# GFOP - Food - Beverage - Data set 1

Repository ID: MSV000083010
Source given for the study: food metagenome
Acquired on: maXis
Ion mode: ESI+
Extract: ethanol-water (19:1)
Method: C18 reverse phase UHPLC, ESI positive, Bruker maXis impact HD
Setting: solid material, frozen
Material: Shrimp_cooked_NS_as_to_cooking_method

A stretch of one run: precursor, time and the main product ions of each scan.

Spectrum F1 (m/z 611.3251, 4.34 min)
dominant (above 70% of base peak): [611.324]
minor (10-30%): [133.086 / 608.314]
trace (below 10%): [89.060 / 104.108 / 177.113 / 184.073 / 287.145 / 305.160 / 393.206 / 437.226 / 481.268 / 565.313 / 608.818 / 609.315]

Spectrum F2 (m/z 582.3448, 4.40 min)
dominant (above 70% of base peak): [136.076]
major (30-70%): [249.161]
minor (10-30%): [120.080 / 129.102 / 147.076 / 155.081 / 183.149 / 277.156 / 302.149 / 339.240]
trace (below 10%): [86.097 / 130.052 / 137.079 / 205.097 / 211.146 / 233.163 / 240.170 / 246.146 / 250.164 / 268.166 / 387.240 / 396.260 / 415.235 / 438.310 / 477.317 / 495.327 / 496.336 / 543.325]

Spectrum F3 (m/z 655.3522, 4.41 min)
dominant (above 70% of base peak): [655.351]
minor (10-30%): [652.342 / 652.844]
trace (below 10%): [89.061 / 104.108 / 133.087 / 173.080 / 177.114 / 199.090 / 261.130 / 265.138 / 287.150 / 305.156 / 331.177 / 349.187 / 393.207 / 437.240 / 481.261 / 525.280 / 542.292 / 622.038 / 653.345]

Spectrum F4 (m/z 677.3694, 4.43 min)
dominant (above 70% of base peak): [677.363]
minor (10-30%): [674.355]
trace (below 10%): [87.046 / 89.061 / 133.084 / 134.088 / 177.113 / 199.096 / 261.129 / 287.148 / 305.161 / 331.177 / 349.186 / 393.206 / 437.233 / 481.260 / 525.282 / 569.319 / 674.855 / 675.359]

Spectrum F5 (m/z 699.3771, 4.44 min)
dominant (above 70% of base peak): [699.378]
minor (10-30%): [133.086 / 337.190 / 696.366 / 696.873 / 697.367]
trace (below 10%): [89.061 / 169.097 / 349.180 / 389.185 / 393.206 / 437.240 / 481.258 / 644.017 / 677.370 / 697.864]

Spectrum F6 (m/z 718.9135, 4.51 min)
dominant (above 70% of base peak): [89.061 / 133.087]
major (30-70%): [159.093 / 177.113 / 261.132 / 349.185 / 393.210 / 437.237 / 569.324]
minor (10-30%): [90.065 / 134.090 / 155.074 / 178.114 / 199.097 / 243.122 / 287.149 / 305.158 / 331.170 / 481.262 / 482.269 / 525.289]

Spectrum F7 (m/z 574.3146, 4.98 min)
dominant (above 70% of base peak): [184.073]
minor (10-30%): [104.109 / 538.291]
trace (below 10%): [86.100 / 185.076 / 281.190 / 539.299 / 556.306]

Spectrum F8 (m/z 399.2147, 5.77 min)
dominant (above 70% of base peak): [399.215]
minor (10-30%): [373.093]
trace (below 10%): [184.074 / 355.087 / 397.205]

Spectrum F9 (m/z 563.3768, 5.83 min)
dominant (above 70% of base peak): [563.377]
major (30-70%): [184.074]
minor (10-30%): [503.218]
trace (below 10%): [86.095 / 98.984 / 104.106 / 120.965 / 121.101 / 143.085 / 145.099 / 159.116 / 185.076 / 185.129 / 383.256 / 405.242 / 421.295 / 439.305 / 485.205 / 501.247 / 504.217 / 519.277 / 524.308 / 542.318 / 543.331 / 546.260 / 560.332 / 561.322]

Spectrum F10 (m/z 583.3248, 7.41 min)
dominant (above 70% of base peak): [184.074]
major (30-70%): [155.011]
minor (10-30%): [313.272 / 341.303 / 439.345]
trace (below 10%): [95.085 / 98.985 / 185.078 / 239.236 / 314.273 / 317.067 / 327.295 / 342.306 / 421.337 / 422.331 / 440.344 / 441.324 / 581.374]

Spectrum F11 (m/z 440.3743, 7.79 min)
dominant (above 70% of base peak): [184.073]
major (30-70%): [340.321 / 440.375]
minor (10-30%): [85.030 / 283.264]
trace (below 10%): [105.070 / 125.001 / 131.087 / 133.102 / 144.103 / 185.078 / 266.286 / 341.326 / 381.302]

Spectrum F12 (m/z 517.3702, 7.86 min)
dominant (above 70% of base peak): [517.371]
minor (10-30%): [184.073]
trace (below 10%): [86.096 / 104.107 / 125.000 / 185.074 / 379.285 / 459.248 / 515.263 / 515.339]

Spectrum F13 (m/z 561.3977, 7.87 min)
dominant (above 70% of base peak): [561.399]
major (30-70%): [184.074]
trace (below 10%): [104.108 / 132.047 / 133.101 / 149.075 / 294.319 / 392.290 / 433.290 / 501.298 / 545.336]

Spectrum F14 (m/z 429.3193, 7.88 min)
dominant (above 70% of base peak): [429.319]
minor (10-30%): [184.074]
trace (below 10%): [85.030 / 86.098 / 93.071 / 109.066 / 123.122 / 124.999 / 133.098 / 135.118 / 145.100 / 185.075 / 426.364]

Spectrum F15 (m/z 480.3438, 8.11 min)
dominant (above 70% of base peak): [308.332]
major (30-70%): [184.074 / 337.274]
minor (10-30%): [309.336 / 326.343 / 339.288 / 480.343]
trace (below 10%): [81.070 / 86.099 / 125.002 / 131.084 / 135.120 / 137.047 / 137.134 / 155.010 / 184.039 / 327.344 / 338.276 / 340.296 / 406.310 / 462.334 / 478.355]

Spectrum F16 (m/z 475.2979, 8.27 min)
dominant (above 70% of base peak): [251.047 / 307.110 / 363.172]
major (30-70%): [184.073]
minor (10-30%): [308.111 / 337.274 / 364.177]
trace (below 10%): [107.087 / 119.088 / 125.001 / 137.044 / 147.115 / 185.081 / 252.049 / 269.054 / 299.060 / 335.258 / 338.278 / 339.290 / 365.181 / 419.233 / 420.241]

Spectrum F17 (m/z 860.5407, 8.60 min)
dominant (above 70% of base peak): [184.074]
minor (10-30%): [677.475 / 678.478 / 801.467 / 802.472 / 860.541]
trace (below 10%): [86.097 / 185.077 / 675.459 / 676.461 / 679.487 / 681.449 / 799.456 / 803.477 / 826.538 / 844.549 / 857.571 / 858.528 / 858.576]

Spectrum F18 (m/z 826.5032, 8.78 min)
dominant (above 70% of base peak): [184.074]
minor (10-30%): [667.472 / 668.476]
trace (below 10%): [131.086 / 185.076 / 385.275 / 646.491 / 669.479 / 790.538 / 808.551]

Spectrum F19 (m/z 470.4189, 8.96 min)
dominant (above 70% of base peak): [470.418]
major (30-70%): [85.029]
minor (10-30%): [184.072 / 411.349 / 412.355]
trace (below 10%): [124.999 / 144.099]

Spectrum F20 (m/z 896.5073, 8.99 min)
dominant (above 70% of base peak): [184.074]
major (30-70%): [693.487]
minor (10-30%): [694.490]
trace (below 10%): [117.069 / 119.086 / 131.086 / 133.100 / 143.085 / 145.100 / 157.101 / 159.117 / 171.118 / 173.133 / 185.077 / 199.149 / 267.212 / 291.211 / 309.222 / 365.248 / 385.274 / 386.278 / 398.271 / 695.492 / 876.550 / 877.555]

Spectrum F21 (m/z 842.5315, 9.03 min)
dominant (above 70% of base peak): [184.074]
minor (10-30%): [659.464 / 783.456 / 842.531]
trace (below 10%): [146.982 / 185.077 / 660.468 / 661.474 / 784.461 / 785.465 / 804.552 / 822.563 / 826.538 / 828.553 / 839.561]

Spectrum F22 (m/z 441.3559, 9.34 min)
dominant (above 70% of base peak): [441.355]
major (30-70%): [184.074]
trace (below 10%): [125.000 / 131.086]

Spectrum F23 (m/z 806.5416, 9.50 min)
dominant (above 70% of base peak): [184.074]
major (30-70%): [647.503]
minor (10-30%): [648.507]
trace (below 10%): [185.077 / 339.290 / 645.486 / 649.513 / 788.557 / 789.560 / 790.539 / 804.561]

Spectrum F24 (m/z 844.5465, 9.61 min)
dominant (above 70% of base peak): [184.073]
minor (10-30%): [661.481 / 830.569]
trace (below 10%): [185.077 / 662.484 / 785.473 / 786.475 / 831.574 / 844.546]

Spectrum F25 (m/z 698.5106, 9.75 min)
dominant (above 70% of base peak): [184.074 / 514.459]
major (30-70%): [638.452]
minor (10-30%): [146.981 / 335.258 / 515.463 / 639.455]
trace (below 10%): [86.098 / 185.076 / 279.271 / 336.261 / 364.262 / 474.466 / 492.476 / 516.464 / 640.460 / 695.490]

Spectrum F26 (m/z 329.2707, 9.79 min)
dominant (above 70% of base peak): [184.074 / 208.206]
minor (10-30%): [125.000 / 209.210]
trace (below 10%): [82.066 / 86.097 / 185.076 / 236.238 / 284.300]

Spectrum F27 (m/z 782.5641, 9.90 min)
dominant (above 70% of base peak): [184.073]
major (30-70%): [645.488]
minor (10-30%): [623.504 / 646.491]
trace (below 10%): [185.077 / 341.306 / 359.258 / 361.274 / 624.506 / 764.558 / 765.561]

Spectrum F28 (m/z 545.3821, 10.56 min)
dominant (above 70% of base peak): [545.381]
minor (10-30%): [184.076 / 243.159 / 265.139 / 407.317 / 435.341 / 457.332]
trace (below 10%): [95.086 / 429.304 / 436.355 / 458.332]

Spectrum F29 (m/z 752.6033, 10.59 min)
dominant (above 70% of base peak): [184.074 / 734.592]
major (30-70%): [735.596 / 752.603]
minor (10-30%): [609.488 / 736.599]
trace (below 10%): [185.076 / 610.490 / 750.583]

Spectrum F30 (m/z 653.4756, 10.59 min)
dominant (above 70% of base peak): [653.476]
trace (below 10%): [151.113 / 184.074 / 313.272 / 317.207 / 318.216 / 337.275 / 339.290 / 341.210 / 373.233 / 397.235 / 650.501 / 651.460 / 651.516]
